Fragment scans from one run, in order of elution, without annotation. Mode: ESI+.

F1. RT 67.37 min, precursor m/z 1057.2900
- 149.0441 ... 1000
- 221.0831 ... 651
- 225.0417 ... 601
- 239.0936 ... 321
- 281.0497 ... 448
- 282.0499 ... 257
- 285.0081 ... 472
- 286.0082 ... 254
- 299.0602 ... 642
- 300.0608 ... 331
- 301.0575 ... 243
- 355.0679 ... 236
- 356.0682 ... 223
- 359.0269 ... 316

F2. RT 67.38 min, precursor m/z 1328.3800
- 1057.3032 ... 38
- 1277.7654 ... 39
- 1278.6038 ... 144
- 1279.4135 ... 1000

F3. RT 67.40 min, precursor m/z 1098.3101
- 429.0085 ... 164
- 815.3734 ... 241
- 839.7003 ... 362
- 870.5935 ... 398
- 981.9607 ... 152
- 999.1354 ... 195
- 1012.5367 ... 599
- 1022.1008 ... 204
- 1038.2078 ... 1000
- 1050.2815 ... 165
- 1052.3929 ... 228
- 1066.2162 ... 364
- 1080.1792 ... 985
- 1081.2634 ... 782

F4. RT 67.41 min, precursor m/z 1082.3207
- 281.0915 ... 159
- 355.1404 ... 343
- 429.1536 ... 141
- 503.1389 ... 164
- 506.5401 ... 132
- 530.4948 ... 117
- 837.8136 ... 117
- 1022.1339 ... 350
- 1023.0027 ... 261
- 1023.7917 ... 133
- 1037.4196 ... 109
- 1064.1829 ... 1000
- 1065.1476 ... 371
- 1065.9049 ... 128

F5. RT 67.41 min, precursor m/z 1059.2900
- 149.0439 ... 1000
- 221.0828 ... 831
- 223.0794 ... 446
- 225.0415 ... 541
- 281.0495 ... 479
- 283.0471 ... 429
- 299.0602 ... 661
- 300.0615 ... 462
- 301.0572 ... 440
- 355.0675 ... 577
- 356.0686 ... 612
- 357.0659 ... 764
- 358.0656 ... 471
- 361.0239 ... 460

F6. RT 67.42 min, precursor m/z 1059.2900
- 281.0416 ... 404
- 282.0576 ... 322
- 283.0483 ... 406
- 355.0942 ... 690
- 356.0980 ... 660
- 357.0909 ... 1000
- 358.0770 ... 540
- 359.0799 ... 276
- 429.1331 ... 237
- 430.1431 ... 260
- 431.1049 ... 473
- 432.1238 ... 336
- 505.1653 ... 317
- 506.1615 ... 375

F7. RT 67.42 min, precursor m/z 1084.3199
- 341.0647 ... 285
- 508.3593 ... 410
- 800.0909 ... 352
- 811.5573 ... 365
- 838.0490 ... 840
- 947.7881 ... 298
- 1021.0359 ... 454
- 1022.3779 ... 644
- 1024.0660 ... 700
- 1025.9614 ... 776
- 1039.3827 ... 512
- 1052.2040 ... 472
- 1066.0231 ... 1000
- 1067.7147 ... 369

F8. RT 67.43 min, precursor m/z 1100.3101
- 281.0129 ... 529
- 499.3626 ... 649
- 794.9690 ... 512
- 818.8077 ... 636
- 868.6461 ... 854
- 869.8905 ... 517
- 934.0292 ... 775
- 943.2343 ... 603
- 960.7211 ... 751
- 1014.8367 ... 636
- 1042.1296 ... 698
- 1050.8722 ... 963
- 1063.8953 ... 665
- 1082.1019 ... 1000

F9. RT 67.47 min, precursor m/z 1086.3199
- 449.3740 ... 319
- 525.5056 ... 237
- 551.9213 ... 304
- 717.3987 ... 219
- 766.8673 ... 207
- 772.7809 ... 241
- 832.1787 ... 338
- 927.1219 ... 277
- 1005.0002 ... 229
- 1024.0363 ... 278
- 1026.2755 ... 511
- 1029.8195 ... 230
- 1040.9852 ... 309
- 1068.1974 ... 1000

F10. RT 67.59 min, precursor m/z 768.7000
- 468.4590 ... 212
- 469.4402 ... 213
- 494.4834 ... 567
- 495.4981 ... 676
- 496.4914 ... 452
- 497.4873 ... 443
- 521.4939 ... 211
- 522.5247 ... 793
- 523.5000 ... 1000
- 550.5600 ... 345
- 551.5528 ... 554
- 578.5714 ... 194
- 579.5660 ... 327
- 751.7548 ... 281

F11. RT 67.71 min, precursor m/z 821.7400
- 520.5349 ... 49
- 521.5685 ... 66
- 522.5249 ... 52
- 547.5351 ... 161
- 548.5531 ... 673
- 549.5410 ... 1000
- 550.5529 ... 692
- 565.5251 ... 57
- 576.5949 ... 56
- 577.5912 ... 65
- 578.6589 ... 50
- 762.7316 ... 34
- 803.7941 ... 197
- 804.7791 ... 292

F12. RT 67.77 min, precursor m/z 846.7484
- 100.0872 ... 51
- 109.0997 ... 48
- 184.0720 ... 1000
- 185.0754 ... 114
- 187.1611 ... 45
- 290.7365 ... 45
- 317.1607 ... 46
- 547.4778 ... 67
- 549.4747 ... 58
- 575.5013 ... 61
- 591.4338 ... 56
- 597.4755 ... 59
- 607.0973 ... 48
- 718.9158 ... 49

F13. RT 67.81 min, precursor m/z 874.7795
- 569.5180 ... 154
- 570.6201 ... 113
- 593.5566 ... 90
- 594.5044 ... 53
- 595.5532 ... 42
- 597.5413 ... 57
- 598.5491 ... 37
- 617.5068 ... 72
- 618.4713 ... 49
- 619.5540 ... 123
- 620.5940 ... 84
- 645.5422 ... 91
- 646.5701 ... 71
- 874.7720 ... 1000

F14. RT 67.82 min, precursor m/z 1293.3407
- 281.1056 ... 367
- 311.0709 ... 832
- 312.1327 ... 369
- 355.0906 ... 1000
- 357.1337 ... 538
- 371.1562 ... 409
- 429.1185 ... 536
- 504.1788 ... 426
- 505.1495 ... 372
- 683.3325 ... 399
- 757.2390 ... 731
- 1261.7040 ... 449
- 1262.4719 ... 475
- 1276.3870 ... 388

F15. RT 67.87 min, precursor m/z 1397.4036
- 325.1624 ... 32
- 534.3269 ... 83
- 607.4801 ... 64
- 681.2831 ... 68
- 1126.4235 ... 60
- 1267.3203 ... 141
- 1332.3250 ... 62
- 1347.3291 ... 93
- 1348.2648 ... 1000
- 1348.9736 ... 59
- 1380.4865 ... 38

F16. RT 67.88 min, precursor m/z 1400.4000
- 347.3099 ... 73
- 356.0320 ... 71
- 371.1057 ... 34
- 754.4819 ... 152
- 1014.1406 ... 72
- 1344.4801 ... 259
- 1350.2239 ... 41
- 1351.5637 ... 1000

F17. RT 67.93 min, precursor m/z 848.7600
- 548.5294 ... 107
- 549.5370 ... 232
- 550.6232 ... 235
- 551.5753 ... 204
- 569.5332 ... 300
- 574.5059 ... 149
- 575.5461 ... 540
- 576.5372 ... 850
- 577.5344 ... 579
- 592.5228 ... 102
- 595.5156 ... 793
- 813.8787 ... 122
- 830.9120 ... 216
- 831.8257 ... 1000

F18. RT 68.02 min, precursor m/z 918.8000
- 311.3127 ... 58
- 313.3006 ... 198
- 573.5625 ... 957
- 575.6591 ... 167
- 597.6824 ... 271
- 599.5994 ... 354
- 601.5343 ... 133
- 603.7006 ... 193
- 617.6926 ... 66
- 619.6761 ... 178
- 623.5902 ... 256
- 645.5626 ... 244
- 883.8328 ... 383
- 901.8434 ... 1000

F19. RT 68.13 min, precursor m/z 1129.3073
- 149.0441 ... 924
- 221.0829 ... 1000
- 225.0416 ... 844
- 239.0938 ... 514
- 281.0499 ... 579
- 285.0082 ... 453
- 299.0602 ... 826
- 341.0162 ... 544
- 355.0680 ... 926
- 356.0685 ... 334
- 357.0644 ... 290
- 359.0267 ... 772
- 360.0274 ... 266
- 361.0230 ... 275

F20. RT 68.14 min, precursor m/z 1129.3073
- 149.0439 ... 888
- 221.0830 ... 1000
- 225.0414 ... 691
- 239.0932 ... 433
- 281.0496 ... 609
- 285.0080 ... 512
- 299.0600 ... 727
- 300.0598 ... 258
- 341.0157 ... 634
- 355.0677 ... 967
- 356.0683 ... 533
- 359.0266 ... 787
- 360.0268 ... 326
- 415.0342 ... 244

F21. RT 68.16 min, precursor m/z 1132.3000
- 149.0439 ... 942
- 221.0829 ... 1000
- 223.0796 ... 375
- 225.0417 ... 701
- 239.0931 ... 412
- 281.0494 ... 465
- 285.0074 ... 372
- 299.0600 ... 606
- 341.0154 ... 342
- 355.0677 ... 669
- 356.0686 ... 472
- 357.0658 ... 523
- 359.0275 ... 492
- 361.0240 ... 414

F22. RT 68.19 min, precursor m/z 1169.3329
- 433.4584 ... 230
- 573.6608 ... 206
- 755.7465 ... 412
- 806.4146 ... 224
- 837.7784 ... 315
- 905.8058 ... 201
- 948.5377 ... 191
- 979.1538 ... 193
- 1108.6160 ... 327
- 1109.3519 ... 736
- 1110.1475 ... 325
- 1117.1187 ... 188
- 1151.2601 ... 1000
- 1152.6079 ... 459

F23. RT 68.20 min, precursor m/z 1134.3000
- 149.0441 ... 1000
- 221.0831 ... 959
- 223.0795 ... 567
- 225.0416 ... 659
- 227.0381 ... 424
- 239.0936 ... 446
- 281.0494 ... 463
- 283.0473 ... 454
- 299.0604 ... 575
- 301.0571 ... 456
- 355.0681 ... 469
- 356.0686 ... 517
- 357.0658 ... 844
- 361.0240 ... 668

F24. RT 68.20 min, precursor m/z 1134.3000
- 281.0527 ... 254
- 283.0271 ... 312
- 343.0252 ... 328
- 355.1018 ... 521
- 356.0856 ... 427
- 357.0753 ... 894
- 358.0536 ... 479
- 359.0631 ... 324
- 429.1193 ... 359
- 430.1223 ... 540
- 431.1062 ... 1000
- 432.1198 ... 667
- 433.1021 ... 515
- 505.1232 ... 273

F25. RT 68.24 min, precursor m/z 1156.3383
- 355.1509 ... 545
- 574.4406 ... 499
- 691.3940 ... 380
- 989.7881 ... 445
- 999.0736 ... 385
- 1005.9615 ... 412
- 1024.0422 ... 441
- 1055.1066 ... 392
- 1061.7167 ... 574
- 1069.4934 ... 557
- 1092.0347 ... 1000
- 1093.9973 ... 744
- 1139.2314 ... 994
- 1140.2308 ... 462

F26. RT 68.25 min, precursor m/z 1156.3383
- 341.0131 ... 183
- 355.1518 ... 264
- 429.2311 ... 427
- 850.3665 ... 241
- 987.8552 ... 192
- 1007.0562 ... 190
- 1080.2113 ... 276
- 1090.7784 ... 183
- 1111.2335 ... 391
- 1120.3750 ... 475
- 1121.1672 ... 447
- 1136.3082 ... 186
- 1138.2675 ... 1000
- 1139.2383 ... 182

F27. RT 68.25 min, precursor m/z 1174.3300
- 372.1175 ... 372
- 840.0785 ... 415
- 840.7203 ... 1000
- 916.3134 ... 646
- 936.0668 ... 480
- 985.6190 ... 574
- 1009.0286 ... 562
- 1014.2689 ... 589
- 1043.9342 ... 402
- 1113.1847 ... 483
- 1114.3955 ... 580
- 1125.5825 ... 412
- 1139.1219 ... 461
- 1156.1904 ... 794

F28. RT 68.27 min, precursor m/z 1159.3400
- 429.2266 ... 482
- 700.7936 ... 261
- 840.1107 ... 246
- 901.1324 ... 422
- 905.5170 ... 253
- 971.9545 ... 272
- 995.2444 ... 472
- 1054.5024 ... 338
- 1079.9822 ... 475
- 1081.8900 ... 259
- 1093.6533 ... 389
- 1129.8976 ... 271
- 1141.1804 ... 1000
- 1142.0751 ... 449

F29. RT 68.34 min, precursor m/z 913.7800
- 599.5944 ... 30
- 600.6630 ... 34
- 601.5708 ... 36
- 602.7020 ... 35
- 613.5702 ... 37
- 614.5905 ... 58
- 615.5897 ... 43
- 616.5457 ... 89
- 853.8514 ... 56
- 878.9341 ... 51
- 894.9478 ... 30
- 896.1171 ... 199
- 896.8350 ... 1000
- 897.5002 ... 32

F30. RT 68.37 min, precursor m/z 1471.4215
- 599.5546 ... 91
- 623.7385 ... 47
- 869.3809 ... 64
- 872.4620 ... 44
- 873.5886 ... 832
- 877.9628 ... 50
- 899.6606 ... 55
- 1127.4469 ... 77
- 1201.5245 ... 102
- 1283.9811 ... 51
- 1409.4329 ... 118
- 1421.5051 ... 125
- 1423.4286 ... 1000
- 1424.0959 ... 77

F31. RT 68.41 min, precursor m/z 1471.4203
- 978.4126 ... 30
- 1185.7500 ... 72
- 1200.5403 ... 114
- 1311.2715 ... 34
- 1421.8549 ... 376
- 1422.5685 ... 1000

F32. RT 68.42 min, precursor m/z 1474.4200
- 599.5231 ... 119
- 600.8198 ... 43
- 873.5944 ... 38
- 875.5317 ... 246
- 1053.8019 ... 44
- 1128.7214 ... 54
- 1202.4685 ... 179
- 1203.3114 ... 157
- 1424.8127 ... 255
- 1425.5603 ... 1000
- 1426.5845 ... 110
- 1444.2692 ... 63

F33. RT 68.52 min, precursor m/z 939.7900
- 581.3986 ... 63
- 599.7074 ... 63
- 601.5898 ... 68
- 623.6364 ... 349
- 641.4904 ... 62
- 657.5059 ... 322
- 659.6668 ... 275
- 683.6861 ... 99
- 824.1451 ... 65
- 879.7448 ... 297
- 903.8915 ... 128
- 904.9911 ... 64
- 921.9280 ... 1000
- 923.0052 ... 188

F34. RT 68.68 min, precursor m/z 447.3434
- 85.0922 ... 168
- 99.0633 ... 156
- 141.0642 ... 669
- 148.9432 ... 49
- 289.0948 ... 1000
- 307.1374 ... 313

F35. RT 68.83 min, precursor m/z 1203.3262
- 149.0438 ... 1000
- 221.0827 ... 904
- 225.0413 ... 753
- 239.0932 ... 434
- 281.0491 ... 659
- 285.0077 ... 388
- 299.0597 ... 854
- 300.0610 ... 236
- 341.0158 ... 453
- 355.0673 ... 790
- 356.0686 ... 295
- 359.0261 ... 787
- 360.0265 ... 235
- 415.0344 ... 243

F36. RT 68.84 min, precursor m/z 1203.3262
- 267.0078 ... 106
- 281.0484 ... 478
- 281.9954 ... 178
- 324.9709 ... 95
- 341.1111 ... 437
- 342.0141 ... 200
- 355.0721 ... 795
- 356.0488 ... 318
- 415.1049 ... 84
- 429.0994 ... 1000
- 430.1069 ... 611
- 503.1081 ... 473
- 504.1394 ... 326
- 1186.3983 ... 73

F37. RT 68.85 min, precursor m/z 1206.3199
- 281.1362 ... 635
- 283.0620 ... 362
- 341.1532 ... 529
- 355.0754 ... 811
- 356.1155 ... 473
- 357.0585 ... 693
- 429.1764 ... 808
- 430.1725 ... 717
- 431.1371 ... 1000
- 432.1284 ... 428
- 503.2071 ... 500
- 504.1913 ... 346
- 505.2897 ... 488
- 506.2185 ... 413

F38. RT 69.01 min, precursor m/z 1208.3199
- 281.1673 ... 625
- 283.0866 ... 505
- 343.0864 ... 792
- 344.0997 ... 461
- 355.1531 ... 490
- 357.1498 ... 747
- 429.2686 ... 668
- 430.0692 ... 614
- 431.1323 ... 1000
- 432.2033 ... 908
- 433.0769 ... 764
- 504.2571 ... 553
- 506.1265 ... 552
- 1190.4777 ... 450

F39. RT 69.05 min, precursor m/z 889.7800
- 574.6554 ... 79
- 575.7024 ... 90
- 576.6580 ... 83
- 589.6212 ... 88
- 590.5770 ... 353
- 591.6830 ... 68
- 592.6375 ... 128
- 601.7520 ... 66
- 602.5434 ... 82
- 617.6473 ... 152
- 618.5549 ... 280
- 854.8928 ... 234
- 871.8287 ... 168
- 872.8326 ... 1000

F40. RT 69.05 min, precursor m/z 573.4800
- 135.0952 ... 138
- 149.1033 ... 142
- 163.1239 ... 154
- 219.2087 ... 143
- 237.2282 ... 525
- 245.2477 ... 289
- 263.2474 ... 591
- 311.2693 ... 351
- 319.3134 ... 1000
- 337.2657 ... 248
- 481.5130 ... 182
- 499.5265 ... 462
- 517.5309 ... 504
- 555.5345 ... 137

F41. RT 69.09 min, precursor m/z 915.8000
- 601.5798 ... 89
- 602.6190 ... 53
- 603.5757 ... 54
- 604.6168 ... 48
- 615.6261 ... 84
- 616.5253 ... 213
- 617.5091 ... 85
- 618.5454 ... 125
- 635.6189 ... 61
- 855.8386 ... 110
- 856.8468 ... 51
- 880.7743 ... 130
- 898.1499 ... 140
- 898.8501 ... 1000

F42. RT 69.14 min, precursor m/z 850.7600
- 549.5970 ... 190
- 550.5385 ... 389
- 551.5819 ... 452
- 552.6145 ... 407
- 553.5840 ... 235
- 574.7324 ... 203
- 575.5967 ... 482
- 576.6094 ... 619
- 577.5739 ... 672
- 578.5837 ... 479
- 579.5764 ... 374
- 604.6392 ... 272
- 605.6488 ... 213
- 833.8137 ... 1000

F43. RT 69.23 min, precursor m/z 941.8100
- 307.0930 ... 244
- 471.2000 ... 214
- 599.5690 ... 266
- 602.7609 ... 226
- 659.5311 ... 498
- 845.2737 ... 186
- 864.8940 ... 297
- 866.1437 ... 217
- 881.7443 ... 279
- 883.0023 ... 349
- 896.0090 ... 218
- 907.0260 ... 163
- 923.1671 ... 296
- 924.0530 ... 1000

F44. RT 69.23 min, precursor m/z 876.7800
- 575.5483 ... 104
- 576.5593 ... 165
- 577.5513 ... 217
- 578.5532 ... 233
- 579.5524 ... 153
- 597.5367 ... 173
- 601.5619 ... 131
- 602.5647 ... 181
- 603.5339 ... 170
- 604.5847 ... 85
- 605.6470 ... 63
- 621.4824 ... 139
- 841.8496 ... 67
- 859.7806 ... 1000

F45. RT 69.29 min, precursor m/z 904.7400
- 599.6461 ... 46
- 601.6488 ... 85
- 602.6322 ... 37
- 621.6532 ... 686
- 622.6857 ... 267
- 623.6230 ... 1000
- 624.5894 ... 367
- 625.6125 ... 50

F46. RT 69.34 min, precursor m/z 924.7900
- 577.6445 ... 105
- 578.6176 ... 264
- 579.6097 ... 239
- 599.6057 ... 71
- 601.6024 ... 87
- 625.6198 ... 146
- 627.6219 ... 176
- 651.6068 ... 41
- 889.8867 ... 62
- 907.8983 ... 1000

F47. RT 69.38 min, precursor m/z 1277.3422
- 281.0406 ... 376
- 327.0934 ... 173
- 341.0919 ... 381
- 342.0821 ... 155
- 355.0761 ... 1000
- 356.0837 ... 344
- 357.0822 ... 182
- 429.1092 ... 730
- 430.1173 ... 415
- 431.0964 ... 299
- 503.1139 ... 320
- 504.0949 ... 273
- 505.1345 ... 229
- 1245.0764 ... 185

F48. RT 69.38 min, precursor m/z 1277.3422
- 266.9580 ... 145
- 281.0011 ... 427
- 282.0098 ... 137
- 325.0000 ... 136
- 340.9769 ... 389
- 342.0162 ... 163
- 355.0728 ... 1000
- 356.0667 ... 352
- 415.1130 ... 114
- 429.0712 ... 863
- 430.1003 ... 479
- 503.1498 ... 534
- 504.1576 ... 404
- 1243.5179 ... 140

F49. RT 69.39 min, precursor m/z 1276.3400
- 266.9934 ... 68
- 280.9950 ... 375
- 325.0298 ... 132
- 326.9478 ... 100
- 340.9533 ... 322
- 355.0334 ... 1000
- 369.1435 ... 67
- 415.0923 ... 72
- 429.0717 ... 812
- 503.0663 ... 505
- 503.7578 ... 34
- 577.1006 ... 75
- 1243.4460 ... 71

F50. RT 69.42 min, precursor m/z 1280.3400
- 281.0332 ... 521
- 343.0596 ... 338
- 355.1377 ... 1000
- 356.0180 ... 488
- 357.0593 ... 798
- 429.1357 ... 672
- 430.1243 ... 638
- 431.1625 ... 641
- 432.1003 ... 304
- 503.1180 ... 340
- 504.1868 ... 266
- 505.1061 ... 503
- 506.3318 ... 264
- 1247.2904 ... 378

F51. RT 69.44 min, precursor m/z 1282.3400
- 281.0809 ... 440
- 343.1137 ... 381
- 355.1384 ... 748
- 356.1277 ... 672
- 357.1454 ... 998
- 358.0357 ... 473
- 429.1446 ... 376
- 430.1219 ... 475
- 431.0689 ... 1000
- 432.1577 ... 414
- 433.1572 ... 419
- 505.2608 ... 714
- 506.3080 ... 575
- 507.2360 ... 363

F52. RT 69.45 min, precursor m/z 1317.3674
- 561.1320 ... 163
- 741.7029 ... 196
- 811.9391 ... 118
- 909.8444 ... 315
- 963.8240 ... 131
- 982.0468 ... 122
- 984.0563 ... 223
- 1014.1138 ... 243
- 1025.0508 ... 195
- 1035.7831 ... 152
- 1049.9008 ... 157
- 1082.1266 ... 141
- 1203.2504 ... 293
- 1300.3292 ... 1000

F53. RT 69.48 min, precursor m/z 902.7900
- 573.5436 ... 146
- 574.5204 ... 84
- 601.5844 ... 168
- 602.5406 ... 232
- 603.5826 ... 267
- 604.5737 ... 212
- 605.5834 ... 192
- 621.5334 ... 99
- 623.5142 ... 153
- 645.5602 ... 360
- 646.5532 ... 252
- 867.8518 ... 74
- 884.9093 ... 82
- 885.8481 ... 1000

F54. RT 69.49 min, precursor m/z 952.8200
- 602.5441 ... 52
- 603.5961 ... 83
- 604.5876 ... 98
- 605.5779 ... 290
- 606.6002 ... 322
- 607.6174 ... 163
- 651.5842 ... 65
- 652.5841 ... 113
- 653.5420 ... 93
- 654.6082 ... 67
- 655.5735 ... 49
- 917.9042 ... 58
- 934.8383 ... 70
- 935.8652 ... 1000

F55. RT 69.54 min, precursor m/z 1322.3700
- 840.0012 ... 595
- 887.7609 ... 534
- 940.2769 ... 798
- 1104.1315 ... 709
- 1200.5029 ... 548
- 1206.6599 ... 527
- 1212.4523 ... 960
- 1222.3320 ... 748
- 1262.2437 ... 677
- 1273.3875 ... 887
- 1280.2455 ... 503
- 1286.2947 ... 702
- 1290.0757 ... 460
- 1304.5165 ... 1000

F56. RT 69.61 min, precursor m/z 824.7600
- 523.5804 ... 131
- 524.5692 ... 317
- 525.5568 ... 249
- 549.5978 ... 342
- 550.5950 ... 1000
- 551.5795 ... 936
- 552.5714 ... 240
- 553.5646 ... 173
- 577.6390 ... 130
- 578.6154 ... 434
- 579.6071 ... 444
- 806.8641 ... 69
- 807.8020 ... 142

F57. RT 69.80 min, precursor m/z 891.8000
- 575.5708 ... 202
- 576.5672 ... 356
- 591.5474 ... 437
- 592.5518 ... 1000
- 604.5872 ... 170
- 611.5171 ... 144
- 617.6288 ... 207
- 618.6141 ... 372
- 619.5983 ... 331
- 620.5797 ... 537
- 856.8008 ... 299
- 873.6820 ... 206
- 874.8030 ... 626
- 891.8054 ... 923

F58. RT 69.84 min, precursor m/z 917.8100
- 575.6231 ... 259
- 576.5916 ... 226
- 577.6524 ... 216
- 601.6022 ... 282
- 602.5453 ... 507
- 603.6550 ... 270
- 617.6002 ... 285
- 618.5541 ... 829
- 620.6261 ... 253
- 660.5774 ... 257
- 661.7022 ... 229
- 882.7596 ... 360
- 899.6820 ... 343
- 900.7435 ... 1000

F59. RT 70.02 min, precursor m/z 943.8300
- 575.6093 ... 256
- 576.5801 ... 269
- 578.6207 ... 262
- 601.5939 ... 311
- 615.6411 ... 291
- 645.5927 ... 453
- 661.6361 ... 320
- 663.7271 ... 248
- 686.7369 ... 287
- 687.6543 ... 591
- 884.9391 ... 272
- 898.8282 ... 316
- 925.9044 ... 1000
- 926.8938 ... 722

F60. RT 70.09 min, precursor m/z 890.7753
- 575.6028 ... 352
- 577.6513 ... 291
- 589.6735 ... 62
- 590.6212 ... 130
- 591.5951 ... 835
- 592.6888 ... 120
- 593.6084 ... 338
- 602.8167 ... 125
- 603.6959 ... 170
- 617.5385 ... 1000
- 619.6075 ... 205
- 855.8042 ... 444
- 873.0421 ... 170
- 873.8778 ... 889

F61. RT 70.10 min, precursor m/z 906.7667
- 601.5919 ... 76
- 602.5959 ... 43
- 603.6793 ... 40
- 604.6816 ... 30
- 621.5518 ... 68
- 622.7538 ... 42
- 623.5651 ... 1000
- 624.5680 ... 533
- 625.5612 ... 472
- 626.5834 ... 228

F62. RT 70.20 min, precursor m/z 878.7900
- 576.5648 ... 248
- 577.5873 ... 576
- 578.5812 ... 682
- 579.5817 ... 707
- 580.6139 ... 505
- 581.6849 ... 273
- 597.6626 ... 246
- 599.6094 ... 229
- 602.5837 ... 203
- 603.5881 ... 478
- 604.5925 ... 880
- 605.5857 ... 653
- 623.6067 ... 340
- 861.8693 ... 1000

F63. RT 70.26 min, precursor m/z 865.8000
- 525.5403 ... 650
- 527.5619 ... 1000
- 545.5590 ... 318
- 553.5620 ... 421
- 564.5730 ... 387
- 565.5869 ... 782
- 566.5729 ... 579
- 578.5598 ... 317
- 579.5731 ... 376
- 580.5860 ... 334
- 591.6058 ... 481
- 592.5966 ... 504
- 847.8533 ... 414
- 848.8444 ... 365

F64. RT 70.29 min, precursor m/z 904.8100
- 601.6440 ... 123
- 602.5825 ... 180
- 603.6071 ... 330
- 604.6315 ... 410
- 605.6228 ... 349
- 606.6309 ... 229
- 607.6372 ... 147
- 621.6295 ... 134
- 623.5868 ... 275
- 625.5715 ... 248
- 631.6333 ... 70
- 649.6909 ... 84
- 869.9233 ... 81
- 887.8884 ... 1000

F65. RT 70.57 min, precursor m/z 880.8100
- 577.6825 ... 100
- 578.6375 ... 335
- 579.6115 ... 752
- 580.6285 ... 1000
- 581.6109 ... 598
- 599.5947 ... 348
- 603.6985 ... 43
- 604.6781 ... 142
- 605.6442 ... 350
- 606.6337 ... 542
- 607.6466 ... 417
- 608.5876 ... 45
- 625.6382 ... 198
- 863.9099 ... 310

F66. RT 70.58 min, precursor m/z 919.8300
- 577.7341 ... 238
- 578.5886 ... 207
- 603.7266 ... 383
- 604.6248 ... 436
- 618.7318 ... 453
- 619.6106 ... 517
- 620.6348 ... 1000
- 623.6810 ... 368
- 637.6377 ... 203
- 639.5902 ... 349
- 874.6895 ... 204
- 884.8940 ... 562
- 901.8867 ... 362
- 902.8917 ... 649

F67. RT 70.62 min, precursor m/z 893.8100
- 576.6477 ... 78
- 577.6772 ... 294
- 578.5725 ... 592
- 592.6509 ... 106
- 593.6733 ... 301
- 594.5774 ... 784
- 602.6318 ... 192
- 613.5874 ... 96
- 619.6082 ... 512
- 620.5835 ... 1000
- 623.5986 ... 108
- 858.9340 ... 208
- 875.8766 ... 197
- 876.9554 ... 324

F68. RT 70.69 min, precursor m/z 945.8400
- 577.5525 ... 586
- 578.5997 ... 521
- 603.5083 ... 516
- 604.6293 ... 1000
- 617.6130 ... 748
- 618.6545 ... 643
- 630.6608 ... 236
- 663.6934 ... 312
- 688.6479 ... 260
- 689.7247 ... 713
- 900.8639 ... 394
- 903.8679 ... 375
- 927.8396 ... 954
- 928.8002 ... 336

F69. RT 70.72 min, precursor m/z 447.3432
- 85.1070 ... 180
- 141.0648 ... 717
- 148.9515 ... 58
- 289.0708 ... 1000
- 307.1728 ... 374
- 431.1752 ... 53

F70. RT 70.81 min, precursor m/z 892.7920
- 493.4825 ... 36
- 575.5865 ... 39
- 577.6114 ... 449
- 579.6198 ... 61
- 591.5437 ... 159
- 592.6067 ... 134
- 593.5862 ... 678
- 594.5887 ... 40
- 601.6462 ... 136
- 604.7013 ... 54
- 605.6219 ... 109
- 619.5773 ... 1000
- 857.8118 ... 199
- 875.7937 ... 322

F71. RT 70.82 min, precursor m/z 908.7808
- 603.5910 ... 56
- 604.6043 ... 28
- 623.5953 ... 141
- 624.6320 ... 82
- 625.5936 ... 646
- 626.5784 ... 349
- 627.5771 ... 99
- 628.5776 ... 48
- 908.7932 ... 1000

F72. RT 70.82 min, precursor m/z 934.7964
- 601.5758 ... 149
- 617.6534 ... 233
- 619.5596 ... 1000
- 623.5585 ... 171
- 624.5767 ... 203
- 626.6350 ... 125
- 633.5518 ... 210
- 635.5579 ... 575
- 651.6248 ... 217
- 652.6489 ... 442
- 654.6599 ... 143
- 899.9314 ... 314
- 916.9636 ... 132
- 917.8604 ... 348

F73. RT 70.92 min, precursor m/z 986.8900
- 603.6199 ... 317
- 604.6575 ... 295
- 606.7788 ... 148
- 607.6170 ... 172
- 674.5904 ... 172
- 701.7567 ... 197
- 703.7516 ... 267
- 704.7153 ... 253
- 926.9572 ... 383
- 951.4108 ... 286
- 952.0522 ... 163
- 968.9667 ... 1000
- 969.7557 ... 465
- 970.5819 ... 184

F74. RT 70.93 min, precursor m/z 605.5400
- 247.2397 ... 254
- 248.2346 ... 119
- 263.2629 ... 110
- 265.2483 ... 1000
- 266.2405 ... 511
- 267.2456 ... 287
- 319.2710 ... 121
- 320.2760 ... 163
- 321.2903 ... 185
- 339.3211 ... 110
- 340.2926 ... 140
- 341.3228 ... 174
- 530.5552 ... 182
- 531.5936 ... 124

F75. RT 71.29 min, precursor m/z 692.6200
- 369.3358 ... 431
- 370.3446 ... 1000
- 371.3992 ... 432
- 577.5708 ... 39
- 629.5973 ... 43
- 631.6084 ... 39
- 632.5281 ... 42
- 634.5651 ... 65
- 647.2026 ... 71
- 648.0734 ... 37
- 650.7501 ... 57
- 657.7604 ... 102
- 674.5887 ... 408
- 675.6921 ... 651

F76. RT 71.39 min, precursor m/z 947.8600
- 580.4836 ... 306
- 603.6495 ... 455
- 604.6222 ... 411
- 605.5815 ... 436
- 619.6807 ... 444
- 620.8070 ... 579
- 648.6569 ... 403
- 649.5713 ... 382
- 663.6356 ... 512
- 665.6987 ... 464
- 667.7904 ... 384
- 912.8539 ... 425
- 929.9836 ... 904
- 930.9628 ... 1000

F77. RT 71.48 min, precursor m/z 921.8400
- 576.6025 ... 163
- 578.7180 ... 198
- 592.6293 ... 161
- 602.6567 ... 140
- 605.6591 ... 399
- 606.6631 ... 785
- 619.6166 ... 656
- 620.6342 ... 1000
- 621.6821 ... 492
- 622.6980 ... 611
- 623.6177 ... 242
- 887.1387 ... 280
- 903.9598 ... 680
- 904.9095 ... 566

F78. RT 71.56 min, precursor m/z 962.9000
- 617.6655 ... 171
- 619.6769 ... 396
- 624.6117 ... 168
- 633.6527 ... 194
- 635.5249 ... 262
- 647.4944 ... 370
- 652.6311 ... 273
- 663.6626 ... 230
- 679.6095 ... 147
- 680.6588 ... 273
- 682.6721 ... 210
- 927.7224 ... 329
- 944.9197 ... 318
- 945.8602 ... 1000

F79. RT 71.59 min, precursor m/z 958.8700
- 601.5790 ... 55
- 602.5804 ... 155
- 603.5542 ... 159
- 604.6218 ... 46
- 630.5885 ... 169
- 631.6129 ... 165
- 657.6274 ... 88
- 658.6537 ... 241
- 659.6399 ... 344
- 660.6646 ... 151
- 661.6451 ... 156
- 923.9449 ... 93
- 941.2129 ... 71
- 941.8972 ... 1000

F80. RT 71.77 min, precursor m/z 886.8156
- 537.6218 ... 362
- 563.5408 ... 211
- 587.6423 ... 100
- 589.5705 ... 59
- 601.5702 ... 271
- 602.5626 ... 108
- 603.5805 ... 308
- 604.5649 ... 98
- 613.5967 ... 189
- 627.5967 ... 91
- 629.5825 ... 265
- 869.0146 ... 246
- 869.8608 ... 1000
- 870.4775 ... 64

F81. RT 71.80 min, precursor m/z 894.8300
- 577.5955 ... 185
- 578.5953 ... 553
- 579.5842 ... 663
- 591.6003 ... 223
- 592.6185 ... 677
- 593.6023 ... 1000
- 594.6184 ... 702
- 595.6016 ... 708
- 606.5992 ... 585
- 607.5896 ... 648
- 619.6449 ... 178
- 620.6453 ... 698
- 621.6071 ... 801
- 877.8993 ... 229

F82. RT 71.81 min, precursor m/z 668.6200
- 311.2704 ... 91
- 369.3681 ... 436
- 370.3425 ... 1000
- 371.3358 ... 738
- 605.5379 ... 30
- 623.3533 ... 119
- 633.6204 ... 31
- 650.5919 ... 203
- 651.6398 ... 159

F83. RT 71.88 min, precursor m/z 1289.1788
- 685.9257 ... 119
- 952.4480 ... 236
- 1004.0626 ... 114
- 1017.9358 ... 132
- 1063.2310 ... 126
- 1078.4515 ... 145
- 1094.6223 ... 108
- 1132.9524 ... 118
- 1228.4662 ... 183
- 1230.4520 ... 145
- 1242.3887 ... 111
- 1253.6520 ... 206
- 1271.4237 ... 1000
- 1272.3446 ... 225

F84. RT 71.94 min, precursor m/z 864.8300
- 537.5956 ... 356
- 551.5690 ... 152
- 563.6293 ... 804
- 564.7181 ... 231
- 565.5823 ... 733
- 577.5997 ... 716
- 579.7000 ... 109
- 590.6249 ... 107
- 591.5936 ... 1000
- 593.6597 ... 99
- 605.6727 ... 79
- 805.8197 ... 79
- 846.8820 ... 153
- 847.8342 ... 477

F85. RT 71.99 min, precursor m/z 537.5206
- 127.1235 ... 34
- 141.1729 ... 58
- 155.0994 ... 76
- 169.1770 ... 38
- 225.1096 ... 115
- 239.2554 ... 38
- 263.2785 ... 81
- 281.2277 ... 366
- 282.0666 ... 116
- 297.3177 ... 93
- 504.1885 ... 265
- 505.2059 ... 32
- 520.0532 ... 1000
- 521.1839 ... 81

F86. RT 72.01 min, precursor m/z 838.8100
- 537.5926 ... 348
- 538.6257 ... 283
- 539.5828 ... 293
- 551.6471 ... 294
- 564.6777 ... 471
- 565.6029 ... 874
- 579.6427 ... 188
- 653.6454 ... 359
- 778.6902 ... 199
- 779.7133 ... 1000
- 780.8138 ... 249
- 791.7430 ... 216
- 820.9857 ... 248
- 821.9052 ... 474

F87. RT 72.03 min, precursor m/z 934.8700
- 578.6014 ... 185
- 579.5795 ... 165
- 604.6102 ... 145
- 605.6495 ... 408
- 606.6523 ... 816
- 607.6310 ... 789
- 631.6427 ... 193
- 632.6621 ... 694
- 633.6733 ... 1000
- 634.6678 ... 807
- 635.6644 ... 957
- 660.6729 ... 185
- 661.6757 ... 300
- 917.9469 ... 726

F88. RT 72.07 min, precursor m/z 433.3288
- 99.1070 ... 156
- 127.0797 ... 527
- 141.0749 ... 589
- 148.9356 ... 165
- 210.9490 ... 41
- 275.1230 ... 885
- 289.0672 ... 1000
- 293.1162 ... 300
- 307.1846 ... 201
- 318.9121 ... 37
- 320.8846 ... 266
- 322.9634 ... 263
- 415.3941 ... 137
- 416.3680 ... 42

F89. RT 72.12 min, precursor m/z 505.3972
- 281.1001 ... 152
- 282.1684 ... 80
- 283.1335 ... 81
- 343.1249 ... 57
- 375.3644 ... 55
- 417.2889 ... 49
- 442.3493 ... 48
- 447.4097 ... 115
- 460.4345 ... 130
- 469.4510 ... 142
- 487.4207 ... 1000
- 488.3448 ... 173
- 489.2367 ... 121
- 497.3253 ... 81

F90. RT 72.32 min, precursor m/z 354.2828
- 103.0592 ... 1000
- 175.0580 ... 682
- 337.2518 ... 332

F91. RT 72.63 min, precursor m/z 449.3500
- 99.0824 ... 239
- 100.1320 ... 117
- 141.0852 ... 798
- 142.1089 ... 655
- 143.0874 ... 182
- 289.2067 ... 402
- 290.1838 ... 945
- 291.1501 ... 1000
- 307.1303 ... 105
- 308.1769 ... 265
- 309.1887 ... 396
- 389.2795 ... 106
- 391.4184 ... 109
- 431.4126 ... 681

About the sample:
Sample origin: Mus musculus
Instrument: LTQ Orbitrap Velos
Study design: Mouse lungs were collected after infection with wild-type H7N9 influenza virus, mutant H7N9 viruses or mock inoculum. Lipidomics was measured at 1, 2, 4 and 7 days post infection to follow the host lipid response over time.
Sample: time: 1 days; material: lung; method: lipidomics LC-MS/MS positive mode, LTQ Orbitrap Velos
Study: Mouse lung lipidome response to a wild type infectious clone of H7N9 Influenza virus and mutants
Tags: omics, lipidomics, H7N9
